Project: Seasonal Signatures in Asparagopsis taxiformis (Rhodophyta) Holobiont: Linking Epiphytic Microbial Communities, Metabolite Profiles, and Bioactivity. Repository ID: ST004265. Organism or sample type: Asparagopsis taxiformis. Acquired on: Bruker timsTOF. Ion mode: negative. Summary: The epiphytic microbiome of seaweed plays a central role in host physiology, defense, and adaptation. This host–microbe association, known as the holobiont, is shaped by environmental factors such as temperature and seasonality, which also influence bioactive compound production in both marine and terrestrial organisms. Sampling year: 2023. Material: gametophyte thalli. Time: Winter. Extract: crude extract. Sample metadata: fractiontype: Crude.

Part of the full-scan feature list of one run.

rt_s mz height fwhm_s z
734 760.7503 1.2e3 6 -
734 378.8850 1.1e3 11 -
735 685.7775 3.7e3 21 -
735 587.8000 3.2e3 23 -
735 310.9358 2.8e3 48 -
735 646.7872 1.7e3 31 -
735 520.8269 1.3e3 14 -
736 416.9002 3.4e3 35 -
736 368.8854 2.1e3 41 -
736 567.8031 1.9e3 22 -
736 331.8951 1.7e3 33 -
736 609.7913 1.4e3 25 -
736 682.7735 1.3e3 16 -
736 702.7529 1.3e3 5 -
737 641.7796 2.2e3 28 -
737 401.3713 2.1e3 21 -
737 523.8229 1.7e3 21 -
737 690.7620 1.6e3 26 -
737 478.8322 1.4e3 17 -
738 140.9784 3.8e3 48 -
738 176.8957 1.6e3 41 -
738 629.7886 1.5e3 24 -
738 376.8900 1.5e3 7 -
738 637.7796 1.3e3 4 -
739 272.8841 2.5e3 74 -
739 396.8625 1.9e3 21 -
739 402.8713 1.6e3 25 -
739 184.9683 1.5e3 20 -
740 270.9432 2.7e3 50 -
740 195.9064 2.6e3 69 -
740 474.8489 2.3e3 43 -
740 244.8754 1.6e3 34 -
740 351.8914 1.6e3 21 -
741 397.8611 1.7e3 38 -
741 588.7973 1.6e3 22 -
742 434.8554 3.5e3 55 -
742 556.8012 1.7e3 44 -
742 670.7592 1.6e3 24 -
742 372.8659 1.2e3 7 -
743 166.9578 2.6e3 53 -
743 340.9007 1.3e3 5 -
744 436.8439 2.7e3 33 -
744 470.8417 2.0e3 38 -
744 564.7931 1.9e3 50 -
744 449.8451 1.5e3 13 -
745 134.9734 2.3e3 76 -
745 446.8408 1.2e3 15 -
746 264.9090 2.5e3 52 -
746 311.8945 1.4e3 24 -
749 344.8785 1.9e3 42 -
749 450.8385 1.5e3 35 -
750 196.9036 1.3e3 10 -
751 291.8969 1.2e3 11 -
753 364.8767 2.3e3 67 -
753 330.8804 1.8e3 36 -
754 476.8372 1.6e3 30 -
756 370.8736 2.6e3 52 -
767 172.9583 1.3e3 19 -
770 224.9164 2.3e3 81 -
770 260.8932 1.4e3 29 -
774 330.8791 1.6e3 12 -
777 246.9307 1.3e3 16 -
782 176.9364 1.7e3 24 -
782 500.8148 1.3e3 9 -
791 330.8804 1.3e3 9 -
792 217.0035 2.8e3 49 -
793 201.0260 1.8e3 42 -
799 434.8482 2.0e3 33 -
806 255.2335 1.4e3 15 -
808 262.9082 1.4e3 29 -
808 118.9520 1.3e3 10 -
809 156.9434 1.9e3 46 -
809 458.8282 1.4e3 12 -
809 330.8749 1.2e3 11 -
813 288.8880 2.7e3 56 -
814 291.8965 2.1e3 25 -
814 246.9308 1.6e3 38 -
814 470.8378 1.4e3 8 -
814 522.8080 1.3e3 11 -
815 500.8163 2.2e3 42 -
815 397.8610 1.5e3 29 -
817 417.8576 1.9e3 22 -
817 367.8835 1.8e3 26 -
818 344.8785 1.9e3 37 -
818 310.9360 1.8e3 60 -
819 311.8929 2.0e3 32 -
819 416.9006 1.4e3 16 -
819 184.9685 1.3e3 26 -
820 144.9653 3.7e3 13 -
820 299.0454 3.1e3 13 -
820 434.8473 2.6e3 40 -
820 450.8397 1.3e3 5 -
820 410.8260 1.1e3 15 -
821 347.8874 2.3e3 27 -
821 341.0452 1.9e3 8 -
822 140.9784 3.7e3 45 -
822 407.0174 2.3e3 6 -
822 512.9819 2.0e3 8 -
822 306.8984 1.8e3 40 -
822 321.0810 1.6e3 7 -
822 343.0632 1.5e3 6 -
824 472.9895 1.4e3 5 -
828 364.8758 1.4e3 6 -
829 244.9065 3.2e3 45 -
829 506.8335 3.2e3 33 -
829 417.8591 1.4e3 5 -
829 450.8204 1.0e3 5 -
830 612.7980 2.0e3 27 -
832 546.8264 1.5e3 22 -
832 522.8080 1.3e3 5 -
833 178.9033 1.7e3 15 -
834 209.1550 3.2e3 4 -
834 456.8357 2.1e3 42 -
835 392.8557 1.9e3 28 -
837 265.1486 2.9e3 6 -
837 328.1692 2.6e3 5 -
837 166.9577 2.2e3 45 -
837 458.8291 1.3e3 14 -
838 244.8754 2.3e3 39 -
839 206.1556 3.1e3 5 -
840 311.1698 3.8e3 6 -
840 116.9729 1.2e3 6 -
841 118.9519 2.0e3 42 -
843 294.1801 1.2e3 4 -
844 325.1851 3.2e3 7 -
844 271.2287 1.6e3 25 -
845 178.9035 1.2e3 5 -
848 339.2014 3.5e3 5 -
850 274.1820 1.8e3 4 -
852 473.2830 3.6e3 5 -
852 443.1421 2.0e3 36 -
854 287.2232 1.2e3 36 -
859 199.1706 3.7e3 5 -
860 261.0603 1.6e3 49 -
861 138.9106 1.7e3 39 -
862 516.2892 2.1e3 27 -
862 343.2682 1.4e3 20 -
862 236.1057 1.2e3 13 -
863 327.1801 1.4e3 24 -
864 617.4835 1.8e3 15 -
865 690.2846 2.3e3 35 -
865 116.9624 1.9e3 34 -
865 119.9472 1.7e3 45 -
865 449.2952 1.6e3 23 -
865 676.2798 1.5e3 25 -
866 225.1868 3.2e3 4 -
866 221.0676 1.5e3 43 -
866 512.3627 1.3e3 17 -
866 719.3184 1.3e3 22 -
867 510.3651 3.4e3 28 -
867 534.4102 2.2e3 29 -
867 468.2899 1.7e3 29 -
867 489.2697 1.7e3 31 -
867 475.3865 1.6e3 23 -
868 429.2478 3.4e3 39 -
868 677.5502 2.7e3 24 1
868 519.3914 2.6e3 27 -
868 701.5950 2.0e3 26 -
868 687.3135 1.7e3 16 -
869 172.9583 2.6e3 39 -
869 213.1862 1.7e3 6 -
869 672.4989 1.3e3 7 -
869 240.0797 1.3e3 13 -
870 511.3605 3.6e3 26 -
870 467.2316 2.6e3 32 -
870 375.2942 1.9e3 29 -
870 156.9551 1.8e3 45 -
870 465.2247 1.5e3 24 -
870 307.1963 1.5e3 31 -
871 533.3528 3.2e3 31 1
871 641.5735 2.1e3 29 -
872 469.2397 1.7e3 43 -
873 444.2449 3.1e3 24 -
873 409.2658 2.9e3 35 -
873 453.2714 2.4e3 25 -
875 690.2846 2.3e3 35 -
876 134.8948 1.7e3 37 -
879 239.2024 2.7e3 7 -
890 248.8957 1.5e3 10 -
